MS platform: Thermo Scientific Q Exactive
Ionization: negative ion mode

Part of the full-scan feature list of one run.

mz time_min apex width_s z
96.970 2.52 6.6e6 7 1
226.996 2.52 3.3e6 5 1
142.998 2.52 3.0e6 10 1
136.892 2.52 1.3e6 5 -
329.085 2.52 8.4e5 6 1
173.009 2.52 4.7e5 9 -
302.066 2.54 3.9e6 5 1
164.839 2.54 1.3e6 6 -
155.911 2.55 2.1e6 6 1
162.842 2.55 1.5e6 5 -
279.039 2.56 2.0e6 6 1
166.835 2.56 5.7e5 7 -
193.979 2.90 3.3e6 12 -
87.973 2.90 2.6e6 11 -
197.973 2.90 2.1e6 12 -
89.970 2.90 1.8e6 11 -
329.483 2.90 8.5e5 11 -
248.979 2.90 7.3e5 10 -
301.983 2.90 7.2e5 10 -
462.990 2.90 6.2e5 11 1
356.983 2.90 6.1e5 9 -
354.986 2.90 5.2e5 10 -
106.923 2.90 5.1e5 10 -
250.976 2.90 4.4e5 10 -
70.946 2.91 6.0e6 13 -
142.973 2.91 4.9e6 12 -
140.976 2.91 4.7e6 13 -
72.943 2.91 4.6e6 13 -
195.976 2.91 4.4e6 12 -
144.970 2.91 1.5e6 13 -
74.940 2.91 9.4e5 13 -
125.946 2.91 7.7e5 13 -
123.949 2.91 7.7e5 13 -
328.484 2.91 6.9e5 11 -
330.481 2.91 6.3e5 11 -
303.980 2.91 6.0e5 10 -
355.985 2.91 5.4e5 9 -
108.920 2.91 5.1e5 11 -
199.970 2.91 4.5e5 11 -
128.035 3.00 1.2e6 30 1
100.023 3.00 1.1e6 11 1
101.024 3.01 1.7e6 14 1
144.012 3.01 9.3e5 10 1
116.973 3.04 5.0e5 40 -
155.911 3.07 1.4e6 7 1
182.930 3.08 2.8e6 7 1
157.037 3.08 6.8e5 8 1
124.991 3.08 6.3e5 9 -
132.012 3.08 6.1e5 14 -
162.842 3.09 1.9e6 5 -
164.839 3.09 1.5e6 6 -
166.835 3.09 5.8e5 6 -
94.925 3.11 1.4e6 13 -
94.965 3.11 4.6e5 15 -
216.981 3.12 2.9e6 6 1
92.928 3.12 1.8e6 14 -
209.949 3.13 2.5e6 8 1
130.957 3.13 5.0e5 6 -
173.004 3.13 4.7e5 5 -
96.970 3.15 6.4e6 11 1
197.808 3.15 5.6e6 9 1
134.895 3.15 3.7e6 10 -
160.842 3.15 2.8e6 11 1
226.996 3.15 1.8e6 8 1
136.892 3.15 1.2e6 9 -
119.947 3.15 1.2e6 21 -
142.998 3.15 1.1e6 13 1
164.836 3.15 9.4e5 9 -
208.986 3.15 8.9e5 12 1
226.012 3.15 8.5e5 9 1
153.869 3.15 8.1e5 10 -
132.868 3.15 7.5e5 55 -
201.802 3.15 5.7e5 9 -
155.866 3.15 4.9e5 10 -
195.811 3.16 4.3e6 9 1
112.986 3.20 1.7e6 171 -
203.082 3.23 3.6e6 12 1
164.072 3.24 2.6e7 10 1
123.902 3.24 1.0e6 60 -
147.045 3.24 6.6e5 11 1
125.900 3.24 4.5e5 62 -
582.199 3.26 6.7e5 6 1
141.017 3.31 1.1e7 58 -
217.003 3.33 7.2e5 60 -
142.020 3.36 5.0e5 58 -
103.040 3.46 8.8e6 13 1
89.024 3.48 1.7e7 14 1
209.949 3.56 2.5e6 39 1
189.040 3.57 3.1e6 11 1
126.905 3.60 5.0e5 32 -
254.080 3.68 9.3e5 11 1
218.103 3.71 1.2e7 12 1
281.099 3.71 7.1e6 12 1
130.039 3.75 5.4e5 9 -
130.135 3.79 5.7e5 15 -
130.040 3.86 6.1e5 7 1
130.135 3.87 6.3e5 2 1
151.026 3.88 6.5e5 12 -
126.905 3.88 5.8e5 44 -
130.087 3.93 7.1e7 46 1
148.044 3.93 5.4e6 14 1
160.061 3.93 8.2e5 9 1
146.966 3.94 7.2e6 52 -
130.135 3.98 5.5e5 5 -
116.035 3.99 1.0e6 9 1
208.985 3.99 6.9e5 3 -
254.981 4.01 3.9e6 8 1
128.035 4.02 1.6e7 7 1
237.091 4.02 3.0e6 8 1
349.080 4.02 1.0e6 8 1
146.046 4.02 7.2e5 8 1
144.030 4.03 6.3e5 8 1
187.072 4.06 2.3e6 8 1
231.098 4.06 9.2e5 8 1
250.068 4.06 5.3e5 8 -
338.048 4.06 4.6e5 8 1
105.019 4.07 6.0e5 8 -
360.071 4.08 1.1e6 8 1
125.011 4.08 7.9e5 24 -
130.040 4.08 5.5e5 4 -
124.007 4.09 3.6e7 24 1
337.044 4.09 4.3e6 8 -
249.022 4.09 1.2e6 16 1
130.135 4.11 5.0e5 13 -
94.981 4.12 1.4e6 39 -
119.976 4.15 1.4e6 15 1
271.004 4.16 1.0e6 17 -
216.099 4.17 9.5e5 8 1
279.094 4.17 5.2e5 7 1
115.004 4.18 1.0e6 40 -
119.017 4.18 7.5e5 75 -
82.030 4.18 5.0e5 113 -
118.005 4.20 1.1e6 176 -
85.999 4.21 6.7e6 165 -
180.088 4.22 7.9e5 116 1
255.233 4.23 2.8e6 125 -
73.029 4.23 9.3e5 167 -
155.002 4.31 3.1e6 160 -
256.236 4.32 4.7e5 68 -
157.123 4.33 6.7e5 129 -
181.134 4.38 5.2e5 146 -
176.093 4.39 3.7e6 27 1
283.264 4.39 1.7e6 126 1
181.070 4.49 5.8e5 57 -
180.066 4.54 5.7e6 59 -
208.985 4.89 1.1e6 50 1
146.966 4.93 4.6e6 50 -
119.017 5.04 7.4e5 47 -
123.989 5.05 5.8e5 37 -
209.949 5.09 6.7e5 12 1
242.176 5.18 2.0e6 6 1
117.075 5.20 1.3e6 37 1
222.134 5.21 2.0e6 5 1
121.031 5.21 1.1e6 111 -
116.072 5.23 2.4e7 38 -
157.087 5.25 6.2e5 98 -
121.030 5.27 2.5e6 195 -
83.025 5.27 2.0e6 48 1
132.868 5.27 8.8e5 28 -
134.865 5.28 5.0e5 29 -
125.899 5.29 5.1e5 45 -
123.902 5.32 1.8e6 45 -
142.020 5.33 8.0e5 63 -
125.900 5.33 7.9e5 45 -
234.976 5.33 4.5e5 47 -
128.035 5.37 1.1e6 22 1
119.017 5.41 5.2e5 4 -
105.989 5.42 1.1e7 74 -
119.017 5.55 4.7e5 4 -
217.003 5.58 1.8e6 45 -
217.030 5.60 1.9e6 23 -
243.055 5.60 1.6e6 26 1
119.017 5.60 4.7e5 9 -
359.119 5.62 2.2e6 19 -
115.040 5.62 1.0e6 181 -
113.025 5.63 2.2e6 20 1
143.035 5.63 9.2e5 22 1
131.035 5.63 4.6e5 23 -
242.052 5.64 2.2e7 26 -
215.033 5.64 5.7e6 24 1
101.024 5.64 1.5e6 26 -
179.056 5.65 1.7e7 20 1
239.077 5.65 1.2e7 19 1
161.045 5.65 1.6e6 21 -
71.013 5.65 1.5e6 21 1
337.044 5.65 6.7e5 11 1
366.109 5.65 4.9e5 20 -
367.105 5.69 1.9e6 22 1
119.018 5.78 4.4e5 2 -
92.975 5.79 6.4e5 71 -
119.017 5.90 7.2e5 5 1
126.905 5.90 5.6e5 5 -
263.097 5.90 3.8e6 3 1
147.068 5.90 5.6e5 2 -
337.054 5.91 5.4e5 5 1
132.946 5.93 1.1e6 9 1
157.054 5.94 3.9e6 3 1
156.927 5.94 1.8e6 5 -
336.971 5.94 7.0e5 10 -
310.934 5.95 8.6e5 9 -
408.911 5.95 5.5e5 7 1
254.968 5.96 3.1e7 7 1
352.945 5.96 2.4e7 7 1
450.922 5.96 6.5e6 6 1
548.898 5.96 1.9e6 5 1
142.975 5.96 1.8e6 12 -
646.876 5.96 6.2e5 6 -
159.965 5.96 5.3e5 17 1
452.901 5.96 5.2e5 7 1
156.991 5.97 5.1e8 9 1
120.038 5.97 1.1e6 4 -
73.029 5.97 6.0e5 20 -
143.970 5.99 7.5e5 11 -
157.054 6.01 2.7e6 5 -
158.970 6.02 4.7e5 15 -
101.024 6.06 4.5e5 13 -
119.017 6.07 1.1e6 4 -
179.038 6.08 1.2e6 5 1
147.946 6.08 5.0e5 11 1
134.047 6.08 2.0e6 71 -
126.905 6.09 6.1e5 5 -
157.054 6.12 7.2e5 5 1
105.989 6.13 9.7e6 10 -
85.999 6.13 2.9e6 10 -
83.025 6.15 1.1e6 9 1
92.975 6.15 5.9e5 20 -
201.025 6.16 1.3e6 13 1
123.902 6.16 1.2e6 7 -
112.986 6.16 1.0e6 7 -
125.900 6.16 4.7e5 7 -
132.868 6.17 7.1e5 5 -
126.905 6.17 5.6e5 2 -
94.981 6.17 4.8e5 7 -
140.963 6.18 1.2e6 2 -
146.966 6.19 3.0e6 2 -
162.940 6.19 6.1e5 6 -
119.017 6.20 3.4e6 2 1
238.994 6.20 2.8e6 3 1
320.997 6.21 3.6e6 3 1
179.038 6.21 3.6e6 3 1
143.991 6.21 3.5e6 4 -
141.071 6.22 7.7e6 2 1
403.000 6.22 1.9e6 4 1
127.997 6.22 1.8e6 3 -
99.006 6.22 1.6e6 3 -
567.006 6.22 6.9e5 4 1
223.128 6.23 1.0e6 2 -
305.196 6.23 7.0e5 3 -
649.009 6.23 5.5e5 4 -
127.001 6.24 3.1e6 3 -
485.003 6.24 1.3e6 4 1
118.970 6.24 6.6e5 10 -
140.963 6.25 1.0e7 2 1
141.072 6.25 2.5e6 3 1
738.999 6.25 8.6e5 20 -
127.997 6.26 2.3e6 4 -
222.912 6.26 1.8e6 4 -
116.973 6.26 1.5e6 15 -
304.850 6.26 1.5e6 4 1
143.023 6.26 1.2e6 20 -
386.779 6.26 7.4e5 5 -
903.004 6.26 6.5e5 5 -
850.023 6.26 5.7e5 10 -
291.007 6.27 1.0e6 10 -
727.019 6.27 7.2e5 12 -
144.024 6.27 5.5e5 19 -
387.026 6.28 1.8e8 12 1
469.029 6.28 9.8e7 12 1
141.071 6.28 1.1e7 4 1
674.037 6.28 1.6e6 10 2
715.540 6.28 1.1e6 4 -
209.004 6.28 1.1e6 13 -
756.541 6.28 9.2e5 9 2
920.546 6.28 7.4e5 6 -
469.355 6.28 4.5e5 4 -
305.023 6.29 3.0e8 15 1
756.040 6.29 2.7e6 8 1
961.046 6.29 2.4e6 8 1
387.270 6.29 9.4e5 4 1
551.032 6.30 6.1e7 11 1
633.035 6.30 3.4e7 10 1
715.038 6.30 2.2e7 10 1
141.071 6.30 1.1e7 4 1
797.041 6.30 9.5e6 9 1
879.044 6.30 5.1e6 9 1
838.042 6.30 2.0e6 7 1
797.543 6.30 1.2e6 7 1
879.545 6.30 7.7e5 10 2
223.020 6.31 3.0e8 17 1
471.033 6.31 2.9e6 11 1
920.045 6.31 1.3e6 10 1
686.017 6.31 7.5e5 12 -
891.025 6.31 5.1e5 6 -
140.963 6.32 1.1e7 4 1
553.037 6.32 1.9e6 11 1
304.852 6.32 1.7e6 4 -
838.544 6.32 1.1e6 7 -
386.781 6.32 9.8e5 8 -
645.016 6.32 7.0e5 12 2
809.021 6.32 6.1e5 12 -
961.547 6.32 5.5e5 7 -
604.014 6.33 6.7e5 3 2
373.010 6.33 6.4e5 13 -
468.701 6.33 4.4e5 11 -
225.026 6.34 5.1e5 14 -
768.020 6.36 7.5e5 7 -
141.017 6.37 1.4e9 22 1
223.128 6.37 2.0e6 2 -
305.196 6.37 1.3e6 3 -
304.854 6.37 1.2e6 3 -
821.002 6.37 7.6e5 19 -
427.018 6.40 1.6e6 22 -
656.996 6.40 1.1e6 21 -
223.126 6.41 1.7e6 3 -
118.051 6.41 1.5e6 5 -
141.071 6.42 1.1e7 4 -
410.987 6.42 8.3e5 24 -
140.963 6.43 1.7e6 3 -
305.195 6.43 1.2e6 2 -
304.853 6.43 1.1e6 4 -
127.001 6.44 2.7e6 4 1
141.966 6.44 4.5e5 14 -
105.989 6.45 1.0e6 7 -
305.193 6.45 9.7e5 4 -
574.993 6.46 8.8e5 23 1
263.012 6.46 3.2e6 25 1
222.914 6.46 1.2e6 10 -
492.990 6.46 7.0e5 24 -
141.071 6.47 7.9e6 10 -
345.015 6.47 3.4e6 22 -
181.009 6.47 2.8e6 27 1
127.001 6.47 2.5e6 12 1
119.017 6.47 1.7e6 7 -
509.021 6.48 7.7e5 21 -
141.071 6.49 8.0e6 3 -
140.965 6.51 1.2e6 6 -
99.006 6.52 1.7e6 37 -
127.997 6.52 1.5e6 10 -
120.038 6.55 1.0e6 4 -
140.963 6.56 8.1e6 4 -
200.054 6.56 7.4e6 13 1
364.060 6.56 1.1e6 11 1
446.063 6.56 7.6e5 11 -
225.994 6.56 6.2e5 15 -
307.997 6.56 5.7e5 12 -
119.017 6.57 3.1e6 6 -
142.996 6.57 5.0e5 35 -
73.029 6.57 4.6e5 16 -
282.057 6.58 1.5e6 12 -
283.028 6.58 5.2e5 21 -
122.022 6.58 4.9e5 20 -
528.066 6.58 4.5e5 11 1
140.964 6.59 5.2e6 4 -
390.000 6.60 5.3e5 11 -
179.038 6.62 5.0e6 10 1
143.991 6.62 5.0e6 14 1
119.017 6.62 4.6e6 5 1
141.036 6.62 4.8e5 5 -
118.051 6.63 9.3e6 14 -
203.028 6.63 2.6e6 5 1
259.091 6.63 5.2e5 7 1
83.025 6.63 5.2e5 3 -
118.005 6.67 6.3e5 9 -
147.946 6.68 5.1e5 11 -
141.071 6.70 2.6e6 4 -
156.991 6.70 1.9e6 20 -
112.986 6.70 5.2e5 3 -
126.905 6.71 8.0e5 6 -
146.966 6.72 1.6e7 5 -
141.071 6.72 2.6e6 2 -
201.025 6.72 1.9e6 16 -
126.905 6.74 8.0e5 13 -
86.000 6.75 1.9e6 161 -
217.003 6.75 1.2e6 17 -
116.929 6.75 6.8e5 18 -
125.900 6.75 4.6e5 5 -
132.868 6.76 5.0e5 5 -
140.963 6.77 2.0e6 4 -
105.989 6.78 8.5e6 177 1
140.962 6.79 8.7e5 4 -
204.970 6.83 4.5e5 11 -
245.043 6.84 6.4e5 7 1
145.014 6.87 1.4e6 10 1
119.017 6.91 4.7e5 3 -
74.024 6.93 2.8e6 18 1
141.071 6.96 4.8e5 4 -
165.019 7.01 7.2e5 11 1
119.017 7.05 5.1e5 6 -
227.065 7.11 1.4e6 22 -
145.062 7.14 4.5e7 18 1
195.051 7.14 4.3e6 13 1
146.065 7.14 2.6e6 17 1
127.051 7.14 2.1e6 18 1
119.017 7.14 5.2e5 8 -
128.035 7.15 1.2e6 18 1
208.057 7.16 4.6e5 17 1
230.039 7.17 1.8e6 22 1
167.044 7.17 4.7e5 29 -
313.113 7.18 1.6e6 14 -
118.005 7.19 7.4e5 371 -
